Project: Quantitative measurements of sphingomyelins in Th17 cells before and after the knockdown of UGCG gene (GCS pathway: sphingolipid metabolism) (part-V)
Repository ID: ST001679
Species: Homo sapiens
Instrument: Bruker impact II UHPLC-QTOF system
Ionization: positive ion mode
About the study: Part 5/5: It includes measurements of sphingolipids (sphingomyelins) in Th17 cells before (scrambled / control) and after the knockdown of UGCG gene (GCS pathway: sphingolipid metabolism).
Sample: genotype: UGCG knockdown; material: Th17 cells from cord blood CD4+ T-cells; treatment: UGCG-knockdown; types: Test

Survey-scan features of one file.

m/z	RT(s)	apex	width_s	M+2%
370.293	183	2.0e3	6	-
340.226	183	2.0e3	5	-
311.217	183	1.7e3	8	-
648.465	183	1.7e3	7	-
688.418	183	1.5e3	5	-
448.335	183	1.3e3	10	-
318.244	183	1.3e3	5	-
300.233	183	1.1e3	5	-
327.193	183	1.0e3	7	-
322.293	183	9.3e2	8	-
261.241	184	4.9e3	7	-
326.267	184	2.8e3	7	-
351.743	184	2.7e3	5	-
331.223	184	2.7e3	6	-
347.197	184	2.0e3	7	-
470.349	184	1.5e3	10	-
283.261	184	1.5e3	30	-
299.196	184	1.1e3	8	-
644.390	184	8.5e2	5	-
632.433	184	8.2e2	6	-
732.544	184	5.4e3	6	15
370.236	184	4.1e3	5	-
330.244	184	4.1e3	5	-
283.223	184	2.0e3	8	-
604.439	184	1.7e3	7	-
388.211	184	1.1e3	6	-
835.614	184	9.9e2	13	-
344.735	184	7.9e2	5	-
591.479	185	4.5e3	5	-
607.455	185	3.8e3	4	-
443.217	185	2.0e3	5	-
427.243	185	1.4e3	4	-
484.219	185	1.2e3	5	-
588.408	185	9.3e2	5	-
298.345	185	8.8e2	7	-
649.469	185	8.0e2	8	-
309.239	185	7.5e2	8	-
492.362	185	1.9e3	10	-
355.367	185	1.2e3	5	-
426.322	185	1.1e3	9	-
405.257	185	9.4e2	3	-
470.850	185	9.1e2	12	-
327.270	185	7.9e2	7	-
326.234	186	7.7e2	4	-
343.330	186	4.3e3	5	-
286.236	186	2.2e3	6	-
560.412	186	1.5e3	6	-
401.125	186	1.5e3	5	-
711.384	186	1.4e3	5	-
607.958	186	1.3e3	5	-
528.242	186	1.2e3	8	-
585.492	186	1.0e3	4	-
466.118	186	9.0e2	4	-
352.244	187	3.7e3	9	-
324.192	187	1.8e3	6	-
308.218	187	1.7e3	7	-
342.202	187	1.5e3	5	-
230.210	187	1.2e3	8	-
341.350	187	1.2e3	4	-
516.387	187	1.2e3	7	-
472.361	187	8.4e2	8	-
305.243	187	7.6e2	12	-
251.045	187	3.3e3	5	-
299.256	187	1.3e3	15	-
385.152	187	1.1e3	4	-
878.637	187	1.0e3	11	-
303.288	187	8.8e2	6	-
270.314	188	4.3e3	5	-
834.610	188	1.9e3	9	-
549.172	188	1.8e3	6	-
584.434	188	1.5e3	8	-
426.278	188	9.0e2	32	-
398.210	188	5.5e3	4	-
540.408	188	2.9e3	7	-
400.224	188	1.7e3	5	-
365.758	188	8.8e2	4	-
496.382	189	3.2e3	6	-
318.207	189	3.0e3	4	-
399.356	189	2.5e3	7	-
421.340	189	1.7e3	6	-
568.403	189	8.9e2	5	-
355.068	189	8.2e2	5	-
501.084	189	4.3e3	5	34
437.312	189	4.3e3	6	12
228.231	189	3.1e3	6	-
747.563	189	2.1e3	10	-
468.052	189	2.1e3	4	56
485.110	189	1.9e3	5	33
636.475	189	1.4e3	6	-
672.486	189	1.1e3	8	-
447.116	189	9.5e2	4	-
300.198	189	7.7e2	10	-
343.186	190	4.9e3	5	-
452.356	190	3.3e3	6	-
790.585	190	3.2e3	11	23
445.118	190	3.1e3	5	-
371.099	190	3.0e3	5	28
298.254	190	2.0e3	5	-
446.119	190	1.6e3	4	-
524.375	190	1.2e3	5	-
487.208	190	1.1e3	5	-
476.302	190	1.0e3	5	-
347.314	190	1.0e3	5	-
480.350	190	9.8e2	6	-
359.160	190	5.5e3	5	-
424.152	190	3.3e3	4	42
297.080	190	1.8e3	6	-
344.259	190	1.7e3	7	-
408.366	190	1.4e3	5	-
299.060	190	1.2e3	7	-
547.209	190	1.1e3	6	-
488.323	190	9.3e2	4	-
326.249	190	9.3e2	5	-
209.079	190	9.1e2	5	-
364.340	190	8.9e2	5	-
391.339	190	8.8e2	5	-
281.049	190	8.8e2	7	-
223.062	190	8.8e2	4	-
814.549	190	8.3e2	6	-
688.455	190	8.3e2	6	-
321.204	191	5.4e3	4	-
406.242	191	5.1e3	5	14
746.559	191	5.0e3	9	-
446.234	191	4.4e3	5	14
462.208	191	3.2e3	5	19
382.213	191	2.3e3	5	-
364.195	191	1.3e3	4	-
400.164	191	1.0e3	4	-
429.316	191	1.0e3	6	-
540.444	191	3.9e3	5	-
584.471	191	2.9e3	5	-
452.392	191	2.3e3	5	-
408.333	191	1.9e3	8	-
465.157	191	1.8e3	4	49
628.496	191	1.7e3	5	-
366.241	191	1.6e3	6	-
531.234	191	1.2e3	6	-
475.295	191	1.1e3	4	-
672.522	191	9.6e2	4	-
376.316	191	9.6e2	6	-
250.085	191	9.4e2	5	-
379.236	191	8.6e2	5	-
362.210	191	8.5e2	6	-
338.246	191	7.5e2	7	-
534.293	192	5.7e3	4	13
518.319	192	4.2e3	4	-
407.335	192	4.1e3	5	-
726.497	192	1.4e3	4	-
382.342	192	1.2e3	5	-
770.522	192	1.0e3	5	-
388.252	192	8.6e2	27	-
532.349	192	8.6e2	4	-
392.290	192	1.7e3	5	-
242.246	192	9.8e2	19	-
325.232	192	8.9e2	7	-
311.162	193	3.6e3	5	-
572.458	193	2.2e3	7	-
774.553	193	9.7e2	5	-
385.290	193	9.0e2	5	-
411.170	193	8.7e2	5	-
349.118	193	8.0e2	11	-
429.258	193	2.1e3	15	-
563.187	193	1.9e3	7	-
665.496	193	1.6e3	5	-
628.460	193	1.3e3	10	-
391.281	193	1.3e3	11	-
533.168	193	1.0e3	4	-
638.400	193	9.4e2	4	-
443.237	193	7.6e2	6	-
428.371	194	2.8e3	6	-
390.274	194	2.1e3	5	-
352.319	194	1.8e3	5	-
286.308	194	1.6e3	4	-
730.528	194	1.5e3	5	-
682.471	194	1.1e3	6	-
542.257	194	1.1e3	7	-
412.340	194	8.0e2	5	-
454.290	194	5.4e3	4	-
445.233	194	3.2e3	14	-
226.986	194	1.8e3	126	-
383.217	194	1.5e3	7	-
374.301	194	1.4e3	6	-
464.356	194	8.8e2	5	-
652.413	195	1.6e3	6	-
544.335	195	1.6e3	4	-
560.308	195	1.4e3	4	-
463.327	195	1.3e3	5	-
686.501	195	1.3e3	9	-
341.207	195	9.1e2	7	-
564.190	195	7.4e2	9	-
608.389	195	3.3e3	5	-
642.475	195	1.4e3	6	-
341.264	195	1.2e3	6	-
357.238	195	8.7e2	5	-
823.169	195	8.2e2	5	-
694.517	196	1.4e3	5	-
594.418	196	8.7e2	5	-
297.238	196	5.6e3	5	-
313.212	196	2.7e3	6	-
575.068	196	2.6e3	4	59
